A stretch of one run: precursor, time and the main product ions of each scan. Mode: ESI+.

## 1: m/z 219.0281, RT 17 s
m/z, Relative intensity
97.076, 142
104.070, 297
118.080, 89
135.981, 81
150.977, 114
156.881, 110
158.882, 49
194.013, 77
219.032, 1000

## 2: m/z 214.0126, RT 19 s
m/z, Relative intensity
98.061, 47
110.076, 73
177.065, 45
188.025, 61
195.011, 47
197.090, 36
214.012, 1000

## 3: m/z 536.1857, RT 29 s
m/z, Relative intensity
136.062, 442
137.047, 401
268.106, 1000
269.093, 107

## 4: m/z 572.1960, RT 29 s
m/z, Relative intensity
136.062, 591
137.046, 745
138.051, 51
268.042, 23
268.104, 1000
269.094, 164
270.097, 41
273.974, 22
306.083, 35
327.076, 39

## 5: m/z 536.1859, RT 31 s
m/z, Relative intensity
136.062, 368
137.046, 370
268.105, 1000
269.099, 123

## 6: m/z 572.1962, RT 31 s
m/z, Relative intensity
136.062, 845
137.045, 974
138.051, 75
148.067, 25
152.051, 22
268.043, 36
268.106, 1000
269.094, 335
270.089, 114
306.085, 24

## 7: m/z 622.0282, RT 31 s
m/z, Relative intensity
130.049, 42
245.942, 34
268.104, 110
285.961, 34
287.944, 42
455.985, 36
475.986, 49
540.009, 42
558.021, 35
622.031, 1000

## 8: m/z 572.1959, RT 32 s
m/z, Relative intensity
136.063, 591
137.046, 888
138.050, 41
267.985, 32
268.105, 1000
269.090, 154
269.216, 36
307.043, 36
401.999, 30
542.065, 35

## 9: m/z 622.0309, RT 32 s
m/z, Relative intensity
136.064, 54
137.046, 120
239.013, 57
267.945, 68
268.104, 65
333.944, 50
475.987, 54
477.985, 47
540.000, 77
622.030, 1000

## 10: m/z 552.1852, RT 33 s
m/z, Relative intensity
135.031, 40
136.065, 66
137.047, 69
152.058, 1000
153.063, 99
268.107, 103
269.109, 45
284.101, 453
285.103, 40

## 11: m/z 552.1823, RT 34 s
m/z, Relative intensity
135.030, 30
136.061, 58
137.044, 62
152.057, 1000
153.046, 38
153.058, 47
268.104, 131
284.100, 439
285.100, 47
329.046, 23

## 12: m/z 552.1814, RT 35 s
m/z, Relative intensity
135.027, 28
136.062, 21
137.046, 113
152.057, 1000
153.059, 58
224.040, 36
268.105, 49
269.110, 29
284.100, 534
285.104, 54

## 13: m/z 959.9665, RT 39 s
m/z, Relative intensity
136.064, 128
322.957, 103
444.683, 128
703.165, 124
713.531, 103
756.093, 96
837.497, 174
849.791, 92
958.002, 160
959.963, 1000

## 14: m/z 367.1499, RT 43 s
m/z, Relative intensity
156.081, 222
158.065, 278
160.077, 258
184.077, 385
188.073, 214
205.100, 218
230.088, 460
231.091, 226
314.120, 238
367.152, 1000

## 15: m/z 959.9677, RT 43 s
m/z, Relative intensity
147.072, 88
148.059, 164
175.102, 106
406.970, 102
511.600, 91
512.846, 120
560.872, 139
922.073, 106
957.971, 266
959.965, 1000

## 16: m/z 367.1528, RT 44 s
m/z, Relative intensity
155.078, 351
157.089, 360
168.084, 424
229.096, 343
230.082, 1000
247.111, 550
272.092, 442
332.112, 955
350.133, 459
365.135, 541

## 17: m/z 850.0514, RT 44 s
m/z, Relative intensity
155.000, 40
245.936, 53
541.972, 68
543.966, 50
563.936, 48
675.994, 53
808.005, 1000
808.991, 228
809.991, 50
850.044, 238

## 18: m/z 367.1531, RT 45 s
m/z, Relative intensity
144.082, 272
168.084, 162
183.076, 158
184.078, 174
205.101, 200
230.082, 385
240.101, 174
247.110, 328
365.120, 215
367.151, 1000

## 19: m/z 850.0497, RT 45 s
m/z, Relative intensity
411.946, 43
451.961, 47
543.954, 70
646.957, 45
655.977, 59
675.970, 137
807.917, 46
808.000, 1000
808.998, 117
850.055, 278

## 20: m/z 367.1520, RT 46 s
m/z, Relative intensity
156.082, 273
168.079, 146
170.064, 218
202.082, 148
230.085, 330
247.106, 273
294.099, 112
314.102, 153
332.110, 132
367.151, 1000

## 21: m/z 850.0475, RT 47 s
m/z, Relative intensity
163.930, 57
246.923, 57
431.939, 63
543.965, 81
563.961, 84
567.940, 53
655.978, 70
807.997, 1000
809.007, 187
850.050, 399

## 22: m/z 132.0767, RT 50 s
m/z, Relative intensity
86.097, 79
87.047, 71
90.052, 202
93.122, 71
103.052, 238
112.032, 127
113.047, 71
113.964, 99
122.018, 226
132.077, 1000

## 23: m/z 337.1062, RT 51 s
m/z, Relative intensity
143.119, 97
194.047, 140
203.024, 105
204.987, 136
254.964, 97
273.998, 97
296.013, 116
303.132, 101
315.846, 116
337.107, 1000

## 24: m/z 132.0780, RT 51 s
m/z, Relative intensity
86.096, 168
90.054, 90
99.003, 104
102.971, 116
103.055, 131
113.966, 97
114.066, 78
120.023, 112
122.017, 60
132.077, 1000

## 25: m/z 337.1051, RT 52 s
m/z, Relative intensity
114.067, 124
141.082, 99
182.956, 149
206.014, 128
219.075, 113
219.982, 110
263.959, 124
317.135, 113
335.165, 103
337.104, 1000

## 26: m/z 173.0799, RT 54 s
m/z, Relative intensity
120.026, 123
130.085, 119
131.053, 123
143.992, 123
145.035, 189
146.086, 119
149.971, 159
150.017, 176
155.108, 115
173.080, 1000

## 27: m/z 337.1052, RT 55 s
m/z, Relative intensity
152.054, 64
162.080, 67
173.096, 84
184.077, 67
186.091, 67
213.062, 67
276.064, 113
303.169, 84
308.080, 70
337.108, 1000

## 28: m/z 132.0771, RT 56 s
m/z, Relative intensity
80.993, 37
86.094, 32
87.045, 67
90.056, 122
112.016, 44
113.962, 119
121.024, 35
121.979, 59
129.031, 54
132.077, 1000

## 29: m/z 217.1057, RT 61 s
m/z, Relative intensity
87.046, 179
142.028, 122
147.983, 144
149.017, 135
168.966, 144
173.046, 144
193.005, 179
209.012, 135
213.956, 153
217.108, 1000

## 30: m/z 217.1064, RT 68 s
m/z, Relative intensity
90.054, 105
112.110, 102
148.046, 111
150.011, 86
158.148, 121
169.022, 86
189.061, 102
201.027, 83
201.145, 89
217.106, 1000

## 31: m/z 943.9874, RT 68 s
m/z, Relative intensity
92.034, 78
329.000, 107
654.564, 81
677.718, 93
691.933, 72
716.013, 75
719.829, 78
748.918, 110
922.010, 72
943.995, 1000

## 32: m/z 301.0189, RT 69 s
m/z, Relative intensity
185.028, 125
186.092, 239
219.043, 121
221.059, 1000
222.069, 218
223.060, 176
256.012, 113
261.058, 176
265.158, 113
275.963, 121

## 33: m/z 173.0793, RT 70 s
m/z, Relative intensity
84.959, 82
85.039, 49
132.003, 118
148.037, 118
149.942, 151
150.015, 318
164.983, 98
165.004, 78
173.080, 1000

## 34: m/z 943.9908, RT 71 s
m/z, Relative intensity
220.998, 129
221.060, 110
572.851, 158
736.677, 139
809.758, 153
835.410, 129
842.665, 124
880.784, 124
941.443, 153
944.002, 1000

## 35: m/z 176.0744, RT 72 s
m/z, Relative intensity
84.964, 82
102.969, 82
131.002, 104
132.037, 90
147.995, 85
148.025, 90
158.005, 82
159.051, 175
167.021, 82
176.073, 1000

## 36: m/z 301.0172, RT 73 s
m/z, Relative intensity
158.015, 165
186.090, 647
192.013, 138
221.061, 1000
222.061, 138
223.052, 151
260.966, 165
262.984, 216
271.326, 161
301.016, 179

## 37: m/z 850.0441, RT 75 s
m/z, Relative intensity
175.989, 64
431.944, 60
583.986, 57
655.953, 61
675.984, 117
808.000, 1000
808.916, 58
809.004, 192
814.614, 50
850.039, 291

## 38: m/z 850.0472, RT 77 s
m/z, Relative intensity
256.966, 75
563.987, 63
635.968, 95
670.019, 82
675.977, 112
693.903, 66
808.000, 1000
809.013, 257
810.008, 75
850.045, 384

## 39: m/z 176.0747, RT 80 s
m/z, Relative intensity
113.033, 113
123.081, 130
125.006, 135
128.990, 135
130.068, 422
146.962, 139
153.016, 226
166.040, 139
166.987, 178
176.078, 1000

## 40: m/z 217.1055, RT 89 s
m/z, Relative intensity
101.924, 173
114.059, 73
146.963, 80
147.830, 97
171.013, 107
172.075, 107
195.021, 100
197.019, 133
199.003, 90
217.102, 1000

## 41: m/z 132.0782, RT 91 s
m/z, Relative intensity
84.958, 49
90.055, 71
113.966, 49
121.965, 43
132.079, 1000

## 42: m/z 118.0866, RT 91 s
m/z, Relative intensity
105.047, 76
118.087, 1000

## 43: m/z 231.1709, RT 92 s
m/z, Relative intensity
82.066, 161
84.962, 157
86.078, 175
86.097, 691
103.045, 198
157.014, 194
185.162, 198
190.961, 212
203.091, 161
231.173, 1000

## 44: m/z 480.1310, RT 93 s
m/z, Relative intensity
130.049, 101
184.007, 203
202.017, 111
203.052, 147
231.041, 102
287.035, 207
305.046, 435
351.082, 109
405.100, 151
480.127, 1000

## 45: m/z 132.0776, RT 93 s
m/z, Relative intensity
84.962, 110
86.005, 53
86.059, 167
115.054, 78
115.073, 53
122.017, 92
132.080, 1000

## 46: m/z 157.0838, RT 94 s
m/z, Relative intensity
112.119, 133
113.060, 57
116.975, 41
125.003, 44
132.068, 30
132.999, 69
137.058, 39
157.086, 1000

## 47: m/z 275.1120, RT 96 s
m/z, Relative intensity
84.079, 76
129.103, 101
144.070, 84
148.064, 65
157.132, 55
161.098, 101
180.062, 55
192.058, 70
233.062, 58
275.111, 1000

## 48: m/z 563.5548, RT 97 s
m/z, Relative intensity
84.038, 81
136.062, 1000
298.095, 481
313.986, 81
314.044, 102
428.040, 293
481.962, 124
507.996, 154
561.051, 81
563.557, 448

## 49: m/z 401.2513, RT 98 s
m/z, Relative intensity
86.096, 176
110.068, 50
136.062, 52
136.082, 70
167.117, 43
175.119, 112
282.141, 42
298.098, 41
389.883, 45
401.253, 1000

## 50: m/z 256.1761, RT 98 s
m/z, Relative intensity
84.083, 66
89.060, 176
133.087, 170
152.146, 41
210.112, 40
213.175, 63
221.131, 40
239.152, 1000
240.157, 121
241.786, 57

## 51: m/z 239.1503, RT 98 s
m/z, Relative intensity
89.058, 300
110.066, 70
133.086, 616
135.091, 50
151.098, 54
177.113, 99
195.126, 153
197.117, 56
219.067, 70
239.150, 1000

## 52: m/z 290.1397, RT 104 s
m/z, Relative intensity
86.094, 120
145.033, 136
156.051, 265
172.077, 129
184.040, 136
188.095, 165
200.034, 183
202.093, 122
272.128, 303
290.143, 1000

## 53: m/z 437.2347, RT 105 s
m/z, Relative intensity
120.082, 302
129.068, 357
242.146, 187
357.216, 288
358.214, 242
373.204, 199
401.709, 167
402.224, 173
428.730, 205
437.238, 1000

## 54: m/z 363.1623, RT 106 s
m/z, Relative intensity
116.069, 97
120.081, 159
245.130, 95
255.121, 87
289.204, 64
303.179, 79
305.169, 85
357.061, 64
361.181, 87
363.163, 1000

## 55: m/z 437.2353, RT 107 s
m/z, Relative intensity
86.097, 196
116.071, 192
127.086, 196
129.104, 231
132.104, 201
344.695, 201
357.220, 215
373.205, 285
402.213, 175
437.232, 1000

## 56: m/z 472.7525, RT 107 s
m/z, Relative intensity
86.096, 389
104.055, 498
115.089, 355
129.099, 512
143.084, 680
200.107, 379
212.107, 330
242.149, 379
470.222, 399
472.753, 1000

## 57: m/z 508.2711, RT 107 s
m/z, Relative intensity
86.097, 386
115.086, 548
120.082, 421
129.103, 521
143.082, 567
185.110, 402
185.127, 471
437.242, 398
506.597, 375
508.273, 1000

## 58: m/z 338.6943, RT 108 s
m/z, Relative intensity
129.099, 199
136.072, 196
141.103, 243
166.101, 145
176.073, 312
207.106, 129
217.815, 180
317.053, 158
337.112, 489
338.690, 1000

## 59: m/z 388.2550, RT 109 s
m/z, Relative intensity
89.059, 120
90.063, 35
133.086, 211
177.108, 70
219.133, 44
327.207, 45
362.183, 36
371.229, 1000
372.237, 97
388.256, 303

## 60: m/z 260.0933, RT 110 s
m/z, Relative intensity
161.048, 77
162.053, 109
180.066, 55
188.037, 53
189.042, 194
190.051, 802
191.051, 73
242.083, 193
243.083, 56
260.093, 1000

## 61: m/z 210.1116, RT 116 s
m/z, Relative intensity
138.064, 51
146.994, 51
155.035, 58
167.047, 62
175.099, 68
176.127, 73
178.046, 75
199.058, 60
207.042, 70
210.111, 1000

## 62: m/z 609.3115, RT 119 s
m/z, Relative intensity
120.079, 23
136.060, 26
198.128, 18
226.121, 24
606.329, 53
606.576, 33
606.820, 30
607.271, 22
607.334, 23
609.310, 1000

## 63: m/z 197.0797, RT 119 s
m/z, Relative intensity
81.073, 134
111.043, 58
118.922, 67
122.066, 58
125.164, 99
139.010, 55
154.959, 58
161.046, 201
178.042, 85
197.079, 1000

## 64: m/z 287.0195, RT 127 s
m/z, Relative intensity
92.050, 148
108.044, 150
130.017, 44
156.012, 1000
157.016, 112
158.007, 82
285.023, 424
285.132, 295
287.020, 499

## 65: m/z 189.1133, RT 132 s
m/z, Relative intensity
83.084, 157
126.098, 118
134.062, 98
143.112, 137
153.092, 98
171.104, 239
180.052, 111
183.013, 108
187.040, 95
189.113, 1000

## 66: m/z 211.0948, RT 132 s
m/z, Relative intensity
97.064, 94
99.043, 110
133.101, 75
165.091, 81
167.116, 119
170.020, 100
193.058, 122
194.014, 103
203.072, 97
211.095, 1000

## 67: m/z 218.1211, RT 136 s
m/z, Relative intensity
114.129, 118
135.079, 41
164.082, 45
172.117, 138
173.119, 57
195.942, 39
197.065, 57
199.154, 79
201.096, 257
218.123, 1000

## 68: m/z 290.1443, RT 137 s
m/z, Relative intensity
145.016, 800
195.145, 975
212.111, 875
219.132, 925
227.149, 925
230.127, 800
273.106, 825
273.175, 850
274.094, 1000
283.876, 850

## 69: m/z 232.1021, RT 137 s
m/z, Relative intensity
104.051, 54
139.079, 60
144.084, 59
167.075, 125
189.059, 135
190.089, 66
191.031, 52
191.090, 50
209.077, 52
232.103, 1000

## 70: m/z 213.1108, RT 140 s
m/z, Relative intensity
97.100, 72
139.050, 79
152.024, 74
167.074, 84
168.140, 81
184.048, 72
191.073, 77
195.138, 70
201.098, 130
213.111, 1000

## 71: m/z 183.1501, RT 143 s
m/z, Relative intensity
122.064, 65
125.059, 62
131.972, 82
137.134, 77
141.956, 264
156.140, 771
159.972, 244
170.066, 80
177.985, 175
183.151, 1000

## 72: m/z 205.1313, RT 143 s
m/z, Relative intensity
96.089, 122
101.984, 103
107.048, 159
133.084, 87
148.042, 84
159.118, 355
163.076, 215
164.078, 90
178.988, 78
205.130, 1000

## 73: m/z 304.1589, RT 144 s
m/z, Relative intensity
76.022, 77
149.098, 97
154.124, 121
169.069, 84
200.166, 152
212.113, 106
246.116, 106
287.129, 99
296.114, 90
304.159, 1000

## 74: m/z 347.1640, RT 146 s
m/z, Relative intensity
97.080, 165
166.126, 180
212.108, 175
230.084, 165
244.134, 205
245.061, 155
265.097, 180
280.352, 185
345.179, 240
347.163, 1000

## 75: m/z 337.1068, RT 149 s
m/z, Relative intensity
197.138, 103
222.117, 94
231.151, 112
243.093, 97
270.147, 100
287.075, 127
303.003, 97
335.115, 139
335.195, 224
337.109, 1000

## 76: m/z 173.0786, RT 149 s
m/z, Relative intensity
74.921, 88
129.052, 134
131.087, 85
131.929, 81
132.910, 99
149.943, 148
150.014, 170
150.045, 138
167.953, 99
173.079, 1000

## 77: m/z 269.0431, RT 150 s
m/z, Relative intensity
126.094, 71
136.061, 133
173.093, 66
175.139, 71
193.005, 73
193.117, 64
239.051, 66
251.216, 88
265.005, 77
269.041, 1000

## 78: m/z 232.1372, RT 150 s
m/z, Relative intensity
99.025, 120
105.001, 141
128.143, 162
153.131, 162
173.007, 124
209.069, 158
213.093, 145
213.167, 154
216.111, 256
232.139, 1000

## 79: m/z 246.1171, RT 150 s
m/z, Relative intensity
142.120, 364
143.011, 163
145.024, 134
154.123, 180
189.018, 607
200.118, 142
207.030, 418
223.112, 142
228.108, 226
246.118, 1000

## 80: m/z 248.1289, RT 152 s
m/z, Relative intensity
149.098, 72
158.100, 81
160.109, 151
161.117, 151
181.997, 89
202.125, 107
203.126, 72
206.119, 81
207.122, 123
248.127, 1000

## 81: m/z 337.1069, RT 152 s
m/z, Relative intensity
133.022, 65
175.113, 101
187.112, 71
254.063, 143
274.980, 76
276.196, 67
282.104, 71
328.094, 90
335.178, 126
337.106, 1000

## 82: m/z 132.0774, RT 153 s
m/z, Relative intensity
86.097, 141
90.055, 121
114.067, 64
132.075, 1000

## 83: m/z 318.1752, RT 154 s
m/z, Relative intensity
89.058, 77
147.119, 62
182.157, 100
240.139, 67
242.130, 77
244.094, 123
258.155, 81
272.167, 102
286.146, 65
318.174, 1000

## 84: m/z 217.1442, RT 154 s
m/z, Relative intensity
113.062, 1000
123.049, 727
135.118, 757
136.120, 909
150.019, 727
150.058, 1000
159.123, 788
167.023, 939
187.085, 848
207.086, 818

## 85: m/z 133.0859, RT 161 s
m/z, Relative intensity
86.003, 633
86.096, 1000
112.029, 653
113.964, 612
115.962, 470
116.038, 714

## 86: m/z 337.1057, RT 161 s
m/z, Relative intensity
123.058, 123
124.081, 107
145.099, 132
165.136, 132
218.006, 104
257.193, 126
279.153, 101
301.212, 166
335.186, 101
337.107, 1000

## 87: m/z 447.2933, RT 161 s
m/z, Relative intensity
89.059, 185
153.072, 113
179.120, 120
213.147, 116
264.096, 123
341.203, 144
380.164, 130
441.693, 134
445.276, 106
447.291, 1000

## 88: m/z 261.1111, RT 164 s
m/z, Relative intensity
129.172, 171
146.105, 161
155.101, 152
157.107, 171
184.987, 128
187.075, 133
226.098, 204
239.022, 152
253.133, 175
261.110, 1000

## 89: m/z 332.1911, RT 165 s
m/z, Relative intensity
117.069, 147
118.900, 77
132.013, 75
149.059, 147
154.124, 147
163.037, 101
230.123, 101
258.113, 77
314.304, 91
332.191, 1000

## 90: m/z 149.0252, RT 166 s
m/z, Relative intensity
84.046, 117
88.073, 100
105.035, 104
106.035, 87
107.019, 126
121.031, 91
130.090, 191
132.078, 109
134.092, 130
149.025, 1000

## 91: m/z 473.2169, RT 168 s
m/z, Relative intensity
161.059, 146
187.075, 99
237.158, 90
289.121, 101
293.155, 92
349.175, 99
413.201, 171
427.221, 182
455.201, 154
473.218, 1000

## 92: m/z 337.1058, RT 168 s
m/z, Relative intensity
120.080, 95
161.137, 137
173.015, 106
193.135, 98
255.175, 101
297.150, 120
320.165, 117
331.216, 134
335.225, 98
337.104, 1000

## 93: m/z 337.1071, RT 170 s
m/z, Relative intensity
105.054, 82
113.098, 82
132.011, 160
180.041, 80
219.170, 122
234.188, 177
259.140, 82
261.046, 95
335.201, 125
337.107, 1000

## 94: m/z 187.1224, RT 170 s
m/z, Relative intensity
96.016, 40
119.974, 31
142.969, 43
149.015, 48
163.113, 54
173.116, 128
175.066, 36
181.014, 47
183.019, 34
187.121, 1000

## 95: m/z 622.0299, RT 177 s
m/z, Relative intensity
244.921, 23
247.930, 24
285.953, 22
289.947, 35
413.977, 29
475.994, 37
477.998, 23
540.008, 103
558.024, 27
622.029, 1000

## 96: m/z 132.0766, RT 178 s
m/z, Relative intensity
74.933, 51
84.960, 56
86.094, 56
90.025, 71
90.054, 184
90.946, 79
92.962, 121
118.033, 68
129.032, 93
132.076, 1000

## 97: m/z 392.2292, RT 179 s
m/z, Relative intensity
105.141, 75
113.060, 1000
114.066, 134
138.095, 58
175.110, 58
312.935, 69
338.289, 67
373.242, 55
375.206, 61
392.228, 363

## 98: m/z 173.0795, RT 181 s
m/z, Relative intensity
95.051, 80
131.055, 130
133.928, 46
140.053, 111
146.062, 107
149.943, 96
150.015, 383
155.106, 119
167.952, 57
173.077, 1000

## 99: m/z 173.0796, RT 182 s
m/z, Relative intensity
96.049, 111
122.022, 107
132.008, 111
144.984, 107
146.006, 128
149.940, 156
150.014, 292
153.961, 144
167.956, 91
173.080, 1000

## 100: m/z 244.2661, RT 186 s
m/z, Relative intensity
78.987, 72
132.005, 33
175.043, 33
188.052, 52
193.027, 45
211.052, 43
225.033, 33
226.251, 41
228.105, 45
244.263, 1000

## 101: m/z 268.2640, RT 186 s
m/z, Relative intensity
85.026, 75
85.101, 81
124.993, 69
137.130, 81
149.046, 96
167.102, 126
177.004, 72
242.045, 78
247.233, 81
268.266, 1000

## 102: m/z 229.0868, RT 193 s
m/z, Relative intensity
147.041, 26
159.046, 72
173.062, 21
175.041, 151
176.043, 21
183.082, 19
187.041, 76
187.074, 39
201.057, 43
229.088, 1000

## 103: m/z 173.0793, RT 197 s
m/z, Relative intensity
137.019, 131
140.038, 135
142.975, 228
143.054, 118
150.015, 333
150.942, 105
156.067, 131
158.089, 131
167.952, 101
173.080, 1000

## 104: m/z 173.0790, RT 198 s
m/z, Relative intensity
130.058, 60
148.981, 54
149.942, 271
150.018, 395
151.946, 157
167.947, 108
168.927, 45
168.983, 60
173.078, 1000

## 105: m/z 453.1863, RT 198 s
m/z, Relative intensity
165.131, 69
165.937, 69
251.111, 82
334.862, 76
354.187, 95
392.168, 82
412.896, 91
432.374, 80
450.318, 69
453.186, 1000

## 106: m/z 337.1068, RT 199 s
m/z, Relative intensity
143.095, 78
151.070, 128
151.098, 118
202.982, 72
255.086, 72
283.102, 93
293.110, 72
335.161, 74
335.216, 114
337.105, 1000

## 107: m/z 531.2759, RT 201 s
m/z, Relative intensity
118.085, 58
119.086, 1000
120.089, 67
129.057, 27
133.065, 141
135.081, 58
263.128, 138
307.117, 20
397.203, 94
531.277, 255

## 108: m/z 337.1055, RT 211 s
m/z, Relative intensity
93.068, 60
117.045, 96
133.072, 70
135.119, 91
217.206, 68
233.161, 64
272.025, 60
308.087, 72
335.222, 146
337.107, 1000

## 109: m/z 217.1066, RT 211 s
m/z, Relative intensity
120.043, 118
121.048, 76
140.987, 89
157.985, 76
178.029, 84
186.136, 81
192.996, 99
211.011, 86
214.096, 86
217.106, 1000

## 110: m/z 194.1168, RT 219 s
m/z, Relative intensity
89.059, 161
119.087, 91
136.090, 91
145.070, 152
154.158, 103
156.002, 111
167.072, 103
188.924, 103
190.989, 95
194.118, 1000

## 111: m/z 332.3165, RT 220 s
m/z, Relative intensity
81.063, 38
116.985, 33
122.079, 44
149.058, 80
239.236, 42
247.080, 40
284.296, 206
314.303, 39
330.225, 48
332.319, 1000

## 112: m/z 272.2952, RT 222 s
m/z, Relative intensity
131.000, 24
172.954, 32
190.969, 55
209.996, 29
225.991, 23
230.203, 23
239.051, 22
241.145, 40
270.185, 26
272.297, 1000

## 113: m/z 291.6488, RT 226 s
m/z, Relative intensity
86.098, 244
87.099, 325
95.084, 148
104.106, 177
125.000, 144
166.061, 249
184.044, 144
184.075, 1000
198.967, 306
240.107, 397

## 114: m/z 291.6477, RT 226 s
m/z, Relative intensity
81.070, 966
104.108, 483
109.100, 534
118.922, 550
133.101, 800
184.074, 1000
191.040, 550
191.064, 584
228.978, 966
240.090, 983

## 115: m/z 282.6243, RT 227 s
m/z, Relative intensity
118.920, 513
136.929, 278
154.941, 713
172.948, 678
190.967, 1000
211.125, 304
227.067, 348
228.979, 730
230.069, 304
277.113, 296

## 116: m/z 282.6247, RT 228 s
m/z, Relative intensity
118.919, 202
135.082, 148
136.931, 459
154.941, 525
170.833, 195
172.950, 163
190.964, 681
210.974, 276
228.978, 1000
246.990, 237

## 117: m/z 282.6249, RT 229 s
m/z, Relative intensity
128.985, 331
136.933, 762
154.941, 708
172.955, 477
190.932, 258
190.964, 1000
210.966, 271
228.981, 470
246.992, 550
277.118, 292

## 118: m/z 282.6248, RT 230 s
m/z, Relative intensity
136.931, 863
151.961, 281
154.942, 777
172.951, 1000
190.930, 273
190.966, 475
210.963, 518
226.222, 281
228.980, 626
246.990, 597

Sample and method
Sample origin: Mus musculus
Mass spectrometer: Bruker impact HD (Q-TOF)
Preparation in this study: Tissue and biofluid extracts analysed by LC-MS/MS on a Bruker impact HD Q-TOF.
Sample: treatment: saline (vehicle control); time: embryonic day 17.5; material: maternal brain
Dataset: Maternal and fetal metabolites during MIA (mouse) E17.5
